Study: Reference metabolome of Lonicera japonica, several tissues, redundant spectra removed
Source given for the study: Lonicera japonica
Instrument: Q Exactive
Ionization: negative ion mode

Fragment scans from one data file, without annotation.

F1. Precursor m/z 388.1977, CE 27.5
59.012 : 3
61.987 : 100
72.992 : 4
178.026 : 3
191.055 : 3

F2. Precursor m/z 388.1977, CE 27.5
59.012 : 5
61.987 : 100

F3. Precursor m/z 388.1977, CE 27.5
59.012 : 16
61.987 : 100
68.997 : 4
69.033 : 5
71.012 : 8
79.956 : 6
89.023 : 3
93.034 : 5
96.959 : 56
101.023 : 10
121.028 : 3
121.065 : 3
123.044 : 4
133.028 : 9
134.036 : 5
135.044 : 6
137.023 : 3
176.039 : 3
177.019 : 5
178.026 : 15
191.055 : 11
230.095 : 4
327.160 : 4
345.171 : 4

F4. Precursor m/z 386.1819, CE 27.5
59.012 : 2
61.987 : 100
85.028 : 2
93.033 : 3
101.023 : 4
191.055 : 21

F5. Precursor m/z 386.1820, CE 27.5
61.987 : 100
93.033 : 2
191.056 : 7
211.133 : 2

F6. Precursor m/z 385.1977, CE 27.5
59.012 : 10
61.987 : 100
71.012 : 3
85.028 : 4
87.007 : 3
89.023 : 2
93.033 : 7
130.086 : 4
173.044 : 2
191.055 : 21
211.133 : 10
259.089 : 5
283.133 : 4
301.146 : 2
322.200 : 2
331.188 : 4
369.134 : 4

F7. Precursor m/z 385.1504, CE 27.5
59.012 : 100
71.012 : 8
85.028 : 4
101.023 : 4
113.023 : 4
148.052 : 12
161.045 : 7
163.076 : 10
179.107 : 9
191.056 : 5
223.097 : 7
266.070 : 2
281.093 : 3
294.064 : 4
309.087 : 8
341.112 : 4

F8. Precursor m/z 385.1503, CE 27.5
59.013 : 17
71.013 : 12
72.992 : 14
83.049 : 4
87.008 : 4
93.033 : 5
99.008 : 15
111.008 : 7
112.987 : 24
115.002 : 4
135.044 : 4
142.998 : 33
161.024 : 6
173.008 : 17
173.045 : 4
174.016 : 100
175.023 : 6
191.055 : 15
205.123 : 6
211.133 : 25
223.133 : 26
263.129 : 8
267.124 : 24
307.118 : 11
325.130 : 5
349.131 : 4
367.140 : 31
370.105 : 5

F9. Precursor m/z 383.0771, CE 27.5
59.013 : 13
68.997 : 2
71.013 : 7
85.028 : 2
89.023 : 5
101.023 : 4
113.023 : 4
121.028 : 100
122.032 : 3
147.044 : 2
161.045 : 2
181.065 : 4
191.035 : 9
225.055 : 8
251.070 : 4
295.061 : 10
311.092 : 14
313.071 : 20
314.075 : 2
323.098 : 3
339.087 : 12
341.110 : 6
383.077 : 26

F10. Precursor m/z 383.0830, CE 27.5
59.013 : 5
71.012 : 3
85.028 : 9
87.007 : 3
93.034 : 3
127.039 : 2
191.055 : 100
192.059 : 5

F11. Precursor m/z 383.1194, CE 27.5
59.012 : 13
65.050 : 4
71.012 : 12
72.992 : 5
78.958 : 4
85.028 : 16
87.007 : 15
89.023 : 5
94.015 : 4
96.959 : 4
96.968 : 5
99.008 : 5
101.023 : 4
113.023 : 8
179.056 : 4
191.055 : 100
192.060 : 4
245.954 : 3
297.927 : 4
364.945 : 4

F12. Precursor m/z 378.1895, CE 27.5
61.987 : 100
378.189 : 3

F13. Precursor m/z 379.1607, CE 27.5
57.033 : 3
58.005 : 3
59.012 : 88
71.013 : 73
72.992 : 4
73.028 : 7
83.012 : 4
85.028 : 14
87.008 : 4
89.023 : 100
95.013 : 2
99.008 : 4
101.023 : 41
113.023 : 23
119.034 : 31
125.023 : 3
131.034 : 17
143.034 : 5
149.045 : 33
155.107 : 2
161.045 : 9
179.055 : 23
191.055 : 6
199.097 : 5
247.118 : 16
379.161 : 24

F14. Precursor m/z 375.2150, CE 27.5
59.012 : 28
95.049 : 36
195.138 : 12
223.133 : 9
246.123 : 11
256.131 : 2
275.202 : 6
278.113 : 85
279.118 : 6
293.212 : 100
294.215 : 9
315.194 : 19
338.122 : 7
375.213 : 5

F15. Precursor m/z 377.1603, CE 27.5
59.013 : 5
71.013 : 3
93.033 : 3
101.023 : 2
121.028 : 10
122.036 : 4
137.023 : 3
149.023 : 100
150.031 : 32
164.047 : 22
165.019 : 5
165.055 : 34
166.062 : 4
167.071 : 6
173.044 : 2
180.042 : 2
181.086 : 2
191.055 : 2
195.066 : 15
215.128 : 2
283.098 : 4
314.116 : 37
315.120 : 3
329.139 : 86
330.143 : 10

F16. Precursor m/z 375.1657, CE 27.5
59.012 : 12
67.018 : 5
69.033 : 5
71.013 : 6
87.044 : 3
89.023 : 2
93.033 : 25
97.028 : 2
101.023 : 3
111.008 : 2
111.044 : 5
135.044 : 3
137.023 : 5
149.023 : 13
150.031 : 8
155.034 : 4
155.107 : 3
164.047 : 3
165.055 : 9
173.045 : 100
174.048 : 3
191.056 : 4
195.066 : 4
201.113 : 13
213.076 : 2
312.100 : 3
327.123 : 10
375.166 : 13

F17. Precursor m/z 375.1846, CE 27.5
159.084 : 13
161.063 : 4
209.012 : 2
277.075 : 3
291.091 : 96
292.093 : 13
309.101 : 2
357.136 : 2
359.153 : 100
360.155 : 17
375.186 : 8

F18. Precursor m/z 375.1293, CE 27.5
58.005 : 4
59.012 : 81
64.962 : 2
69.033 : 100
70.037 : 3
71.013 : 41
81.033 : 4
83.012 : 3
85.028 : 8
89.023 : 34
95.012 : 2
95.049 : 11
99.044 : 7
101.023 : 19
107.049 : 2
113.023 : 15
119.034 : 13
121.028 : 4
121.065 : 16
123.044 : 3
125.060 : 3
143.034 : 4
151.076 : 30
169.087 : 10
179.055 : 3
195.066 : 16
235.857 : 2
375.130 : 36

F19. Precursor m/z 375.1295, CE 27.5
55.017 : 2
57.033 : 5
59.012 : 64
69.033 : 100
71.012 : 34
72.992 : 3
73.028 : 2
81.033 : 2
85.028 : 9
87.007 : 6
89.023 : 32
93.033 : 3
95.013 : 2
95.049 : 41
99.044 : 15
101.023 : 16
107.049 : 17
109.065 : 3
113.023 : 46
119.034 : 10
125.060 : 8
133.065 : 3
151.076 : 16
169.086 : 28
179.055 : 2
213.076 : 87
214.079 : 5
375.129 : 47

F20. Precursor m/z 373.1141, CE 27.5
51.004 : 9
59.013 : 90
60.992 : 11
61.987 : 25
69.033 : 65
71.013 : 58
85.028 : 8
89.023 : 77
93.033 : 19
96.959 : 31
97.028 : 100
101.023 : 31
113.023 : 21
119.034 : 43
123.044 : 19
141.019 : 9
149.060 : 46
151.039 : 14
170.905 : 9
172.884 : 9
178.000 : 9
179.055 : 11
193.050 : 79
245.292 : 10
373.113 : 43

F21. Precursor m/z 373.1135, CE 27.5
58.005 : 4
59.013 : 100
60.992 : 3
61.987 : 6
67.018 : 4
69.033 : 65
71.013 : 63
72.992 : 4
85.028 : 11
87.008 : 4
89.023 : 61
93.033 : 18
95.013 : 5
97.028 : 82
101.023 : 27
105.033 : 6
113.023 : 22
119.034 : 20
121.029 : 5
123.044 : 19
131.034 : 3
143.034 : 3
149.060 : 31
151.039 : 3
167.071 : 9
179.055 : 7
193.050 : 51
373.114 : 20

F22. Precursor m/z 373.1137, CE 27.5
58.005 : 4
59.013 : 100
69.033 : 43
71.013 : 47
72.992 : 4
83.013 : 3
85.028 : 9
87.008 : 2
89.023 : 35
93.033 : 11
95.013 : 3
97.028 : 58
101.023 : 12
105.033 : 4
113.023 : 12
119.034 : 7
121.028 : 3
123.044 : 9
141.019 : 2
149.060 : 8
193.050 : 5

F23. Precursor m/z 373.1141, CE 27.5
58.005 : 4
59.013 : 100
60.992 : 2
69.033 : 62
71.013 : 54
72.992 : 5
85.028 : 8
87.007 : 4
89.023 : 70
93.033 : 14
95.013 : 3
97.028 : 85
101.023 : 27
105.033 : 5
113.023 : 23
119.034 : 28
121.028 : 3
121.065 : 4
123.044 : 19
131.034 : 3
141.018 : 4
143.034 : 3
149.060 : 42
167.070 : 11
179.055 : 7
193.050 : 63
194.053 : 4
373.114 : 28

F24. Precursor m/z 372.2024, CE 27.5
59.012 : 100
61.987 : 24
69.033 : 60
71.012 : 54
72.992 : 5
85.028 : 10
89.023 : 50
93.033 : 10
97.028 : 87
101.023 : 27
113.023 : 17
119.034 : 20
121.029 : 10
123.044 : 16
141.019 : 4
149.060 : 35
167.071 : 5
193.050 : 44
243.086 : 5

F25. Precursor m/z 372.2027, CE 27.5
59.013 : 100
61.987 : 27
69.033 : 60
71.012 : 68
72.992 : 8
85.028 : 9
89.023 : 52
93.033 : 10
97.028 : 83
101.023 : 20
113.023 : 16
119.034 : 36
123.044 : 19
149.048 : 7
149.059 : 39
159.076 : 6
193.050 : 47

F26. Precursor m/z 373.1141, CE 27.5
58.005 : 5
59.013 : 94
69.033 : 74
71.013 : 66
72.992 : 7
85.028 : 13
87.008 : 5
89.023 : 76
93.033 : 17
95.013 : 5
97.028 : 100
101.023 : 29
105.034 : 6
113.023 : 25
119.034 : 29
119.048 : 8
121.028 : 4
121.065 : 5
123.044 : 24
131.034 : 4
141.018 : 4
143.034 : 5
149.060 : 45
167.071 : 15
179.055 : 8
193.050 : 51
211.061 : 6
373.114 : 26

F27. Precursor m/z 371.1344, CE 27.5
67.018 : 4
71.013 : 3
93.033 : 21
111.044 : 5
137.023 : 4
153.091 : 11
155.034 : 5
173.045 : 100
174.048 : 4
191.055 : 3
197.081 : 4
341.103 : 2
371.135 : 6

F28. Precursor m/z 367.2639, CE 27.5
59.013 : 2
133.065 : 8
149.096 : 75
150.099 : 5
205.159 : 42
206.163 : 3
234.070 : 2
295.169 : 2
367.264 : 100

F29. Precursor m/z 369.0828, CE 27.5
59.012 : 3
60.992 : 2
67.017 : 5
71.013 : 4
81.033 : 3
85.028 : 11
87.007 : 9
93.033 : 33
109.028 : 3
111.044 : 5
122.036 : 4
123.044 : 33
125.023 : 2
127.039 : 2
133.028 : 16
149.023 : 2
151.039 : 4
173.045 : 23
177.018 : 9
191.055 : 100
192.059 : 8
195.029 : 13
205.035 : 3
223.046 : 3
369.082 : 17

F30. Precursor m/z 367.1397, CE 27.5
59.013 : 5
147.044 : 2
148.052 : 100
149.055 : 5
163.039 : 5
163.076 : 64
164.079 : 3
367.142 : 3

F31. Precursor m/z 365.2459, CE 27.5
59.013 : 100
266.877 : 37
299.231 : 32
355.874 : 34

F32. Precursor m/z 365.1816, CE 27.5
55.018 : 2
59.013 : 12
71.013 : 12
73.028 : 77
83.013 : 2
85.028 : 6
89.023 : 3
99.008 : 2
101.023 : 12
113.023 : 5
116.050 : 4
161.045 : 3
173.118 : 6
186.055 : 7
291.145 : 3
335.172 : 5
347.171 : 3
365.181 : 100

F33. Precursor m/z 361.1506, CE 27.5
59.013 : 3
71.013 : 3
73.028 : 2
87.044 : 2
113.023 : 3
137.096 : 9
155.107 : 91
156.110 : 5
191.055 : 2
199.097 : 100
200.101 : 8
240.042 : 3
241.108 : 6
298.085 : 2
313.108 : 7
361.149 : 2

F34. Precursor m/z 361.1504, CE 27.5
55.018 : 2
57.033 : 2
59.012 : 11
71.013 : 18
73.028 : 4
83.013 : 2
85.028 : 6
89.023 : 6
99.008 : 3
99.044 : 3
101.023 : 11
113.023 : 8
119.034 : 2
119.086 : 4
137.096 : 21
161.045 : 10
169.086 : 9
181.086 : 100
182.090 : 6
191.055 : 3
199.097 : 11
361.150 : 71

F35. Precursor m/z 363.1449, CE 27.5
59.013 : 4
71.012 : 4
89.023 : 2
101.023 : 2
121.028 : 14
122.036 : 12
134.036 : 16
135.044 : 8
137.023 : 2
146.036 : 19
149.060 : 29
150.031 : 3
154.027 : 2
161.060 : 9
164.047 : 9
165.055 : 17
166.063 : 18
167.070 : 100
168.074 : 5
179.071 : 50
180.074 : 3
221.081 : 9
315.124 : 6
327.123 : 7

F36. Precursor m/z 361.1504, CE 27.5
57.033 : 3
58.005 : 4
59.013 : 100
69.033 : 4
71.013 : 74
72.992 : 7
73.028 : 3
85.028 : 19
87.008 : 6
89.023 : 51
93.034 : 5
95.013 : 6
96.959 : 10
99.044 : 3
101.023 : 47
113.023 : 36
119.034 : 25
119.085 : 3
137.096 : 9
161.044 : 5
163.039 : 4
163.075 : 4
179.055 : 4
181.086 : 6
191.056 : 10
331.139 : 5
343.139 : 5
361.150 : 67

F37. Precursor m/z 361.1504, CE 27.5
55.017 : 3
57.033 : 2
58.005 : 4
59.013 : 100
69.033 : 5
71.013 : 61
72.992 : 6
73.028 : 4
83.013 : 4
85.028 : 16
87.008 : 2
89.023 : 55
95.013 : 6
96.959 : 4
101.023 : 38
113.023 : 45
119.034 : 29
131.034 : 2
137.096 : 15
140.070 : 3
143.034 : 3
153.091 : 3
161.044 : 2
179.055 : 5
181.086 : 7
361.150 : 75

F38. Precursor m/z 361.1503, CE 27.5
59.012 : 6
71.013 : 5
73.028 : 2
85.028 : 3
87.044 : 3
89.023 : 2
101.023 : 4
113.023 : 3
115.002 : 4
133.013 : 6
135.044 : 2
137.096 : 10
155.107 : 100
156.110 : 5
166.063 : 2
176.039 : 5
179.035 : 3
181.086 : 2
199.097 : 97
200.101 : 5
241.108 : 7
269.045 : 8
319.212 : 4

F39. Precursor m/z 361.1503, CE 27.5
59.012 : 6
71.013 : 5
73.028 : 2
85.028 : 3
87.044 : 3
89.023 : 2
101.023 : 4
113.023 : 3
115.002 : 4
133.013 : 6
135.044 : 2
137.096 : 10
155.107 : 100
156.110 : 5
166.063 : 2
176.039 : 5
179.035 : 3
181.086 : 2
199.097 : 97
200.101 : 5
241.108 : 7
269.045 : 8
319.212 : 4

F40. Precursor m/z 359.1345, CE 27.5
59.013 : 33
69.033 : 3
71.013 : 19
85.028 : 5
87.007 : 6
89.023 : 13
93.033 : 4
101.023 : 9
109.065 : 19
113.023 : 5
119.034 : 4
135.081 : 70
136.084 : 3
153.091 : 45
179.034 : 7
179.069 : 2
185.118 : 9
197.081 : 100
198.085 : 5
359.134 : 31

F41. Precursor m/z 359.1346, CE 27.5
59.012 : 33
69.033 : 6
71.013 : 20
85.028 : 5
87.007 : 7
89.023 : 15
93.033 : 4
101.023 : 10
107.049 : 2
109.065 : 20
113.023 : 7
119.034 : 6
123.044 : 4
135.044 : 2
135.081 : 63
136.084 : 4
151.039 : 4
153.091 : 50
154.095 : 2
179.034 : 10
179.069 : 3
185.117 : 5
197.081 : 100
198.085 : 5
359.135 : 27

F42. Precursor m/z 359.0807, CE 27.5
79.956 : 6
119.049 : 100
120.053 : 3
135.044 : 14
163.039 : 7
199.006 : 38
215.001 : 20
242.996 : 4
359.081 : 25

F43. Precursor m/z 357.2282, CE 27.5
57.033 : 2
59.012 : 3
69.033 : 4
83.049 : 4
84.020 : 8
85.065 : 2
87.044 : 3
95.049 : 8
97.065 : 2
113.060 : 3
119.049 : 3
125.096 : 4
152.995 : 2
171.102 : 16
172.105 : 2
175.112 : 1
191.055 : 1
193.123 : 19
209.118 : 2
211.133 : 5
219.139 : 2
225.149 : 24
243.160 : 19
251.165 : 4
269.175 : 5
339.217 : 3
342.111 : 2
357.228 : 100

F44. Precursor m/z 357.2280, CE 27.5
59.012 : 23
70.092 : 26
71.013 : 14
81.033 : 24
83.013 : 50
83.049 : 11
84.020 : 14
97.065 : 9
119.049 : 11
121.028 : 45
125.096 : 85
135.044 : 14
139.112 : 12
147.117 : 10
163.112 : 30
165.127 : 12
181.122 : 10
191.107 : 60
199.133 : 24
209.117 : 92
223.133 : 22
226.121 : 70
239.130 : 12
239.165 : 21
241.144 : 100
257.175 : 10
289.180 : 10
357.226 : 11

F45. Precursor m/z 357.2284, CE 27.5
59.013 : 100
75.976 : 7
81.033 : 18
83.013 : 47
83.049 : 10
84.020 : 14
93.033 : 9
96.959 : 8
97.065 : 9
119.049 : 15
121.029 : 40
125.024 : 9
125.096 : 64
135.044 : 29
163.112 : 10
165.128 : 9
171.102 : 10
179.103 : 9
191.107 : 47
209.118 : 75
223.133 : 16
226.121 : 35
239.129 : 11
241.144 : 86
313.069 : 8
342.074 : 14

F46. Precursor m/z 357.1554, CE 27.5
57.033 : 2
67.018 : 9
69.033 : 4
71.012 : 5
83.049 : 2
93.033 : 44
111.044 : 7
137.023 : 5
139.112 : 2
155.034 : 5
173.045 : 100
174.048 : 3
183.102 : 8
357.156 : 6

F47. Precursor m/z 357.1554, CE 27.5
57.033 : 4
59.012 : 4
69.033 : 12
71.012 : 4
71.049 : 2
81.033 : 9
89.023 : 3
93.033 : 3
101.023 : 2
111.044 : 3
125.023 : 22
139.112 : 13
155.034 : 3
173.045 : 7
183.102 : 100
184.105 : 6
357.156 : 12

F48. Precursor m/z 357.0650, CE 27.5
79.956 : 7
119.049 : 100
120.053 : 4
135.044 : 14
163.039 : 7
199.007 : 40
215.002 : 23
242.997 : 3
357.065 : 21

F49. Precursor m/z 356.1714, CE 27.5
58.933 : 6
59.012 : 13
61.987 : 100
121.028 : 23
161.026 : 7
184.835 : 7

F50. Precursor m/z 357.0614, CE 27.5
121.028 : 100
122.032 : 4
181.065 : 7
225.055 : 7
313.072 : 9
357.061 : 29

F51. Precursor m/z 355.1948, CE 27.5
57.033 : 2
59.013 : 8
69.033 : 2
80.025 : 2
81.033 : 5
83.049 : 2
95.049 : 2
109.065 : 3
123.044 : 4
125.096 : 6
137.096 : 4
141.127 : 3
163.112 : 9
183.011 : 7
185.118 : 10
191.143 : 11
192.005 : 3
207.102 : 5
217.160 : 2
225.113 : 7
245.191 : 32
271.169 : 2
289.181 : 100
290.184 : 9
307.191 : 63
308.193 : 7
309.207 : 2
355.195 : 20
